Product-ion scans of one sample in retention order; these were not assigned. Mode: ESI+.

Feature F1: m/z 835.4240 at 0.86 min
287.1464   30
421.2162   999
437.1913   429
835.4136   609

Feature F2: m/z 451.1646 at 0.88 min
165.0314   35
175.0154   61
275.0659   33
313.1181   20
321.0274   28
331.1279   243
339.0394   26
369.1768   23
377.0904   90
387.1894   103
395.0999   306
433.1551   97
434.1810   68
451.1633   999

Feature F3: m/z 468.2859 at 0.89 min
83.0870   26
100.1131   232
184.0716   163
283.1752   37
331.1296   35
377.0924   21
387.1976   25
395.0995   85
415.3139   30
433.1448   28
450.2971   32
451.1624   212
451.3631   49
468.2924   999

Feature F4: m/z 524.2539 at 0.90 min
331.1303   129
377.0902   53
387.1927   81
395.1018   194
433.1540   80
451.1644   999
507.2251   72
524.2524   150

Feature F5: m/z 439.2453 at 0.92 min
95.0513   36
111.0427   57
119.0860   999
133.0653   152
239.1480   33
261.1117   500
263.1247   41
305.1635   35
340.2504   47
379.2240   50
403.3123   34
421.3361   88
422.3085   57
439.2491   333

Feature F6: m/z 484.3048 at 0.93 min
83.0872   28
88.0774   46
88.1135   165
100.1131   314
133.0652   77
251.1262   112
385.2008   26
397.2021   28
403.3578   32
413.3399   27
431.3512   45
449.3617   36
467.3697   45
484.3025   999

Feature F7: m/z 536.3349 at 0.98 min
100.1114   108
223.1685   71
277.2147   88
393.0947   59
399.1800   150
437.3756   89
449.1496   94
451.1662   60
465.3778   87
483.3838   73
501.3961   477
519.2349   196
519.4027   138
536.3386   999

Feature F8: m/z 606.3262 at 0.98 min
100.1127   50
102.1271   7
256.2993   48
331.1310   16
377.0864   10
387.1929   18
395.1038   41
433.1524   20
451.1649   213
507.2254   5
546.3038   9
550.2690   103
571.4280   8
606.3301   999

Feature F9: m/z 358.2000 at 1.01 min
91.0533   42
119.0879   37
149.0214   77
205.0804   57
215.0221   53
228.0912   47
229.0373   88
256.9627   217
313.1374   234
323.2939   52
341.0918   999
341.1715   76
341.2257   98
358.2020   445

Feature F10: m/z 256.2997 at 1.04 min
57.0733   60
58.0684   29
60.0838   100
71.0878   34
85.1027   19
256.2994   999

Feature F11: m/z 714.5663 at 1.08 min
256.2986   999
257.3027   942
258.3073   274
654.1205   31

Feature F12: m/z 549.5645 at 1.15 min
256.2995   999
257.3028   103
258.3064   52
549.5666   528

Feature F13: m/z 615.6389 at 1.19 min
256.2991   999
270.3144   45
615.6358   480

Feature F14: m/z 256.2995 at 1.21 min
57.0732   55
58.0682   24
60.0837   99
71.0876   30
85.1025   15
256.2990   999

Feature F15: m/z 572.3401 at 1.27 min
86.0970   21
125.0013   26
184.0722   999
239.1628   20
256.2991   410
257.3017   314

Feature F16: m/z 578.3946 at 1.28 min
104.1077   20
184.0728   135
451.1609   26
502.3257   56
520.3365   999
561.2722   25
578.3895   150

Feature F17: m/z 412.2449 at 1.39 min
83.0864   123
88.1149   88
100.1131   892
149.0981   49
251.1910   55
265.0603   77
325.2826   54
349.3044   56
359.2925   55
359.3024   117
377.3028   247
395.1765   69
395.3190   269
412.2474   999

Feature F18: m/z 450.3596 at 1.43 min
85.0312   38
100.1140   104
244.9937   57
331.1670   72
351.1699   25
351.1987   38
351.2903   40
355.0648   30
377.1130   26
405.2320   92
415.3130   107
433.1674   607
433.3142   56
450.3592   999

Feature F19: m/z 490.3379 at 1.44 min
88.0772   134
88.1133   999
100.1131   29

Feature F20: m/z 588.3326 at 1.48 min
83.0863   10
100.1130   101
105.0709   19
119.0454   5
249.1126   20
369.1674   27
383.1468   8
489.2260   107
553.4344   5
571.2694   11
586.4515   7
588.3279   999

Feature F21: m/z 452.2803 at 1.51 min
55.0580   42
83.0872   60
100.1133   999
239.1464   56
256.2981   37
279.2352   38
353.3044   36
353.3145   61
389.3430   307
399.3182   159
417.3389   167
435.3124   84
435.3478   219
452.2779   885

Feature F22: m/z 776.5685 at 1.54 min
591.3630   50
616.1794   243
617.1785   999
716.2848   97
759.5487   43
776.5700   766

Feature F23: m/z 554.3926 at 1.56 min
104.1081   27
184.0730   123
478.3288   78
496.3385   999
554.3911   140

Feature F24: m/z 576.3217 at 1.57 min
100.1129   91
165.0298   49
183.0403   90
184.0708   41
229.0013   332
379.1015   138
417.1644   37
435.1686   999
459.2426   63
477.2142   935
518.3098   43
518.3284   47
559.3851   34
576.3194   928

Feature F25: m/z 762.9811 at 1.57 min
104.1072   36
184.0766   5
478.3272   26
485.7652   6
496.3354   12
515.3126   56
519.3140   8
534.2932   7
616.1757   263
618.1803   23
676.2104   11
703.2496   10
760.5239   5
762.9745   999

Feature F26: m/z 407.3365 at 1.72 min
88.1157   213
89.0614   171
133.0887   193
155.0080   93
239.1485   756
251.1370   88
253.2573   111
281.0460   117
308.1713   183
308.2591   473
324.1676   200
324.2095   100
347.1992   424
407.3312   999

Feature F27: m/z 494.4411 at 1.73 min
88.1130   269
100.1135   37
184.0737   31
229.0031   83
434.2616   45
435.1651   86
435.2736   28
437.1696   40
438.1748   50
476.3600   42
477.2083   129
477.2274   84
477.2944   74
494.4408   999

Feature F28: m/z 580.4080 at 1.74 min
104.1076   22
184.0727   110
504.3391   80
522.3556   999
580.4070   177

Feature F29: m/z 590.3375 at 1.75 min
100.1136   52
165.0308   32
183.0413   99
229.0022   257
379.1050   88
435.1698   999
491.2323   482
590.3359   630

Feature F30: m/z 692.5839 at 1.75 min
83.0859   10
100.1136   119
184.0710   49
228.2649   14
552.3123   30
575.4634   10
593.3455   13
593.4775   20
632.1544   11
632.4020   18
632.4323   12
634.4157   12
674.4359   42
692.5793   999

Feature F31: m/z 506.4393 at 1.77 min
83.0853   9
89.0642   6
100.1133   171
239.1455   18
365.2741   6
365.3101   21
407.3376   22
446.1824   13
461.1965   11
470.3990   20
489.3617   9
506.4392   999

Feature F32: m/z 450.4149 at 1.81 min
88.1132   638
100.1113   141
281.1571   29
319.1923   53
327.2253   38
351.1996   32
367.1958   69
390.3309   59
406.2419   34
432.3417   71
433.1524   346
433.2337   27
433.3386   27
450.4112   999

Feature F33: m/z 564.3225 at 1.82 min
100.1123   141
220.1235   59
223.1471   49
225.0673   24
235.1467   404
237.1628   92
313.1333   76
331.1445   251
339.2513   53
340.2553   66
413.1992   27
465.2168   165
547.2723   43
564.3228   999

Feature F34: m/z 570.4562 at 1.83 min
89.0606   63
133.0856   145
177.1112   92
221.1377   26
265.1632   15
283.1746   20
327.2007   31
371.2270   576
511.2769   12
512.3627   16
553.4290   94
570.4540   999

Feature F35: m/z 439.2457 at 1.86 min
135.0811   29
207.1024   21
263.1287   34
319.1940   999
379.2171   160
439.2466   356

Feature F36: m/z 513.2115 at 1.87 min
457.1514   999
513.2130   407

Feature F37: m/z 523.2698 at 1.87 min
59.0637   133
86.0971   44
104.1080   197
105.1118   51
125.0003   58
184.0730   999
185.0759   241
340.2933   44
505.3498   478
505.4199   59
523.2685   573

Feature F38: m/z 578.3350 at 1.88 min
88.0777   29
88.1134   214
165.0292   13
183.0415   26
184.0752   11
229.0024   123
379.1065   33
435.1687   522
457.2012   12
491.2323   110
520.3384   23
533.2899   14
578.3324   999

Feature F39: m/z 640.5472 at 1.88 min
100.1129   193
127.1136   8
184.0719   9
281.2473   19
299.2585   11
317.2629   12
523.4402   13
577.4797   47
580.4067   9
587.4732   9
605.4598   12
622.4445   8
638.4963   9
640.5461   999

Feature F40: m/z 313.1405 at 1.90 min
65.0410   35
91.0549   732
100.1144   114
149.0232   999
205.0856   305
205.1108   38
211.1151   38
212.1088   38
220.1238   206
235.1460   441
239.0683   41
281.1111   44
281.2211   59
313.1442   525

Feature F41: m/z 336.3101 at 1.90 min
89.0604   266
95.0868   39
109.1023   37
121.1023   31
133.0662   25
133.0857   128
151.0974   950
169.1584   170
212.1972   26
253.1518   51
276.1366   24
294.1667   61
301.2870   52
319.2861   999

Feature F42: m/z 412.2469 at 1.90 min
55.0565   39
59.0635   76
83.0853   102
83.0935   25
88.1133   47
100.1133   822
312.1520   24
325.1772   25
325.2785   33
335.2358   25
359.2866   26
377.3187   54
395.3065   63
412.2458   999

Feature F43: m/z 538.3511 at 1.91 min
100.1123   401
259.0158   313
437.1717   301
439.2466   493
439.3915   101
465.1753   209
467.3921   116
478.1815   184
480.3444   798
485.3987   236
497.1884   135
503.4087   711
521.4182   539
538.3499   999

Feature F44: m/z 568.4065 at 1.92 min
104.1075   25
184.0730   116
492.3462   65
510.3553   999
568.4055   161

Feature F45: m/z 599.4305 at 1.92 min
59.0642   48
163.1117   33
179.1066   36
184.0720   33
219.1732   185
319.1935   999
337.2195   32
470.2129   48
470.2338   82
510.3540   68
511.3629   115
512.3647   193
526.2927   76
599.4258   949

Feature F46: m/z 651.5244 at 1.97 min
59.0645   77
143.1555   118
163.1101   46
184.0731   394
185.0761   72
219.1756   90
511.3511   109
539.1751   35
591.2863   47
595.2501   296
595.2793   86
634.3937   65
649.3384   33
651.5293   999

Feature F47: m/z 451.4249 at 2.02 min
100.1134   216
307.2982   21
335.2947   163
352.3213   837
378.0962   55
415.3194   23
415.3490   21
433.3676   28
434.1575   999
451.4241   599

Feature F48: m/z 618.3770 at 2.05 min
88.0768   129
88.1136   999
119.0861   281
133.0654   69
235.1479   25
263.1278   120
307.1172   50
397.2007   175
411.1791   74
531.2729   927
559.1649   21
616.3944   50

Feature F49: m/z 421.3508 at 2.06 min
89.0628   83
133.0844   342
239.1474   847
257.0060   84
287.1526   79
300.9936   101
314.0088   186
356.0854   88
367.2917   90
385.3555   92
403.3511   94
404.2430   70
404.2813   165
421.3473   999

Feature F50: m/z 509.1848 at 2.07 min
104.1065   53
184.0718   33
223.0514   96
271.2025   24
321.0322   31
335.1699   32
379.0920   65
380.1015   69
397.0582   74
435.1539   26
436.1672   41
453.1218   299
492.2177   97
509.1863   999

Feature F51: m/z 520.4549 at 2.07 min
83.0860   12
100.1130   156
171.1180   16
184.0726   11
227.0486   11
239.1469   22
257.0599   11
283.1106   16
313.1201   105
369.1816   16
421.3534   17
447.1933   189
503.2560   477
520.4562   999

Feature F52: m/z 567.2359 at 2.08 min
59.0631   113
101.1143   13
101.1224   9
233.1957   17
419.1700   23
447.2666   18
485.1104   19
507.3326   32
509.2943   6
526.2233   33
532.4470   62
549.4454   53
550.2747   40
567.2346   999

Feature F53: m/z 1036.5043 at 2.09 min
119.0859   38
307.1181   27
397.1990   68
411.1777   33
531.2717   999
548.2980   412
1036.5077   324

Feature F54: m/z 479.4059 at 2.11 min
59.0630   114
59.0776   15
88.1137   19
102.1275   75
103.1318   50
205.1937   16
299.1884   128
361.2577   14
378.2062   22
435.2697   32
443.3501   40
444.3536   16
461.3578   20
479.4030   999

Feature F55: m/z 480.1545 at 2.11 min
149.0438   127
167.0536   46
207.0319   385
223.0634   848
265.0201   58
267.0003   101
281.0508   999
297.0808   409
355.0673   329
371.1029   443
429.0875   62
445.1136   128
463.1290   485
480.1550   175

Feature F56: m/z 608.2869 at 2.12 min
55.0583   7
83.0866   16
100.1133   188
184.0739   19
217.1239   12
509.1851   40
548.3488   25
555.4366   8
573.4275   6
573.4490   19
591.3463   7
591.4424   7
591.4689   26
608.2872   999

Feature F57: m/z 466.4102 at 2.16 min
239.1497   242
279.2306   99
305.2468   64
319.2678   63
385.3506   110
389.3336   121
389.3491   66
395.3280   141
403.3545   509
406.2006   99
413.3391   595
421.3576   97
431.3508   999
449.3589   680

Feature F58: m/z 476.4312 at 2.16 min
55.0565   7
83.0871   22
100.1122   276
195.1192   15
295.1914   125
296.1949   271
355.2134   29
356.2185   70
356.2543   31
377.3231   17
416.2740   18
416.3111   14
441.3321   9
476.4285   999

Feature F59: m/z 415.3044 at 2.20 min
119.0873   24
295.1953   999
355.2164   208

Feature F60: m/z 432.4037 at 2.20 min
55.0582   11
83.0878   37
100.1134   461
119.0863   85
135.0820   41
281.1389   28
415.2130   209
432.4066   999

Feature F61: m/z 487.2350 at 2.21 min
151.0527   30
217.0996   101
235.1092   191
281.0717   139
341.3099   20
427.2393   14
427.2857   12
429.0942   12
430.0911   34
431.1806   12
443.3313   12
446.1238   37
469.2238   21
487.2347   999

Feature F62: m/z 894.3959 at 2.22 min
521.1375   54
594.1670   124
638.1570   870
656.1654   53
894.3964   999

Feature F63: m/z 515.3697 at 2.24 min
100.1137   101
101.1160   23
119.0865   27
247.1666   126
265.1755   173
273.1797   108
291.1938   60
411.1752   28
415.2104   15
416.2182   77
455.1653   15
462.3908   16
498.4337   13
515.3649   999

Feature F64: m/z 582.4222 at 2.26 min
184.0732   105
506.3592   60
524.3705   999
582.4222   174

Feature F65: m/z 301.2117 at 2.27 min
88.1089   16
100.1132   13
127.0808   9
177.0632   25
180.9779   109
189.0003   8
214.1531   45
241.0342   22
256.2594   56
256.2731   9
284.1456   9
284.2241   9
284.2598   9
301.2119   999

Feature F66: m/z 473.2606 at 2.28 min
59.0642   147
157.0227   26
295.1939   588
353.1594   145
353.2388   159
413.2693   47
456.2613   55
473.2603   999

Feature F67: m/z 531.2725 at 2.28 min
119.0854   418
133.0641   82
135.0814   10
235.1467   22
243.1010   16
261.1125   14
263.1276   62
277.1065   9
279.1267   17
307.1160   38
397.2036   73
411.1782   69
472.3047   38
531.2726   999

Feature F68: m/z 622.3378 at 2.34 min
100.1132   21
104.1086   31
162.9471   11
184.0733   54
296.0562   7
323.2200   9
447.2242   30
459.2152   32
503.2319   8
503.2485   7
506.2908   51
562.3138   67
620.3405   9
622.3370   999

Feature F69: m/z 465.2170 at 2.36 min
119.0859   45
197.0709   48
220.1241   358
223.1482   180
225.0668   47
235.1469   953
237.1630   251
251.1450   57
281.1091   97
313.1393   73
331.1461   999
361.2018   88
405.2169   43
465.2209   300

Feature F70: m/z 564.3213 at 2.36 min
100.1134   41
220.1250   53
223.1476   47
225.0671   16
235.1476   342
237.1643   52
281.1107   13
313.1354   33
331.1451   426
465.2173   99
493.4057   12
505.2557   56
529.4249   12
564.3239   999

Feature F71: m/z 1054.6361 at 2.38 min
506.3625   22
524.3699   999
530.3768   25
546.3542   20
1054.6350   149

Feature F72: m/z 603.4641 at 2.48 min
321.2107   999
433.1575   28
434.1599   41
603.4639   897

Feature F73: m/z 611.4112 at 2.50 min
278.2209   16
279.2398   53
280.2394   37
295.2265   19
465.2345   17
524.3669   36
526.3066   34
558.4582   32
576.4659   122
576.4901   15
593.4771   23
594.4627   56
594.4868   68
611.4150   999

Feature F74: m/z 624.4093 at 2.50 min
59.0626   144
88.1137   19
100.1108   19
184.0718   80
507.3239   37
525.3566   35
526.2876   25
553.4718   58
561.4696   26
589.4833   20
606.3906   20
607.5120   27
617.4617   20
624.4118   999

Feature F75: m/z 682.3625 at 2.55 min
337.0250   7
393.0838   7
525.1774   28
581.2416   115
637.3039   226
682.3604   999

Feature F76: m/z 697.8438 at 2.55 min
100.1123   57
337.0257   21
521.1264   25
525.1786   106
526.1824   52
581.2406   323
582.2458   276
594.1657   45
637.3036   921
638.1590   292
638.3085   999
659.2843   921
660.2899   56
697.8483   190

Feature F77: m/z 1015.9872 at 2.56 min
100.1126   23
637.3083   32
638.3135   56
639.3132   23
659.2818   999
660.2830   46
736.4073   731
737.4111   51
738.4125   24
739.4101   24
1015.9913   614

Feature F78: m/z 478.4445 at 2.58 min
70.0651   18
88.0789   123
88.1128   698
100.1111   24
418.1924   80
425.3506   22
442.3676   51
461.3413   17
478.4462   999

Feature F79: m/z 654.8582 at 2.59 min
337.0237   47
393.0865   46
469.1162   29
525.1790   135
526.1832   76
581.2413   449
582.2452   324
637.3030   854
638.3065   999

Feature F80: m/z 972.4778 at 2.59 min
525.1768   23
581.2408   160
637.3027   999
638.3080   101
654.3308   323
655.3331   30
972.4773   234

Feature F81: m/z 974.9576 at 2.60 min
581.2385   152
582.2406   29
637.3033   999
638.3094   159
639.3107   86
640.3140   53
654.3255   222
655.3347   54
659.2861   783
660.2913   79
966.4382   40
974.9531   684

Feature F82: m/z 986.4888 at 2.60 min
350.2146   29
581.2369   148
616.1682   36
617.1755   80
637.3034   936
638.3111   52
654.3328   255
659.2836   65
660.2744   65
675.2601   58
676.2700   56
682.3612   999
683.3583   62
986.4918   271

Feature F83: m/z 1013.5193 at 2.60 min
100.1122   30
581.2405   130
637.3029   957
638.2928   30
638.3165   40
654.3286   262
736.4067   999
737.4094   88
974.9283   55
1013.5185   411

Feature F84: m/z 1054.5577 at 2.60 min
736.4069   999
737.4146   100
1054.5543   162

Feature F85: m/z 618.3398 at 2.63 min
88.0774   140
88.1136   351
119.0860   211
133.0649   52
235.1468   20
263.1284   80
307.1177   42
397.2025   108
411.1809   54
531.2739   999
559.1682   34

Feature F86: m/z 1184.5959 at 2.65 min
119.0863   26
397.2009   55
411.1809   31
531.2734   999
548.2993   83
637.3043   129
654.3329   50
1184.5964   487

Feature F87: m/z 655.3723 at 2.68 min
525.1774   28
526.1826   76
581.2402   68
582.2433   329
637.3029   26
638.3052   999

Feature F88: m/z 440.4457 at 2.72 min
88.0769   224
88.1136   999
100.1125   396
102.1294   96
293.2413   70
321.2082   143
341.3078   87
380.2464   245
387.3614   165
405.3483   92
405.3695   250
423.2647   90
423.3578   208
423.3830   218

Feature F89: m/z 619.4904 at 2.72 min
88.0768   126
88.1134   365
89.1163   71
119.0859   109
120.0890   37
263.1272   33
264.1310   25
339.2508   91
397.2018   34
398.2040   56
412.1831   26
531.2742   96
532.2767   706
619.4899   999

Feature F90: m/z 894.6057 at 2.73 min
151.0956   372
256.2943   31
257.3047   54
258.3088   26
347.3154   505
364.3416   999
433.1502   23
531.2745   195
548.2939   37
553.2536   120
630.3669   36
638.1565   24
834.4672   28

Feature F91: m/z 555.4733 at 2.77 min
59.0635   108
100.1145   37
101.1143   26
134.0909   14
327.2018   14
328.2012   23
420.1893   31
421.1838   15
493.3241   13
497.2866   10
537.4625   11
538.4181   11
538.4392   30
555.4691   999

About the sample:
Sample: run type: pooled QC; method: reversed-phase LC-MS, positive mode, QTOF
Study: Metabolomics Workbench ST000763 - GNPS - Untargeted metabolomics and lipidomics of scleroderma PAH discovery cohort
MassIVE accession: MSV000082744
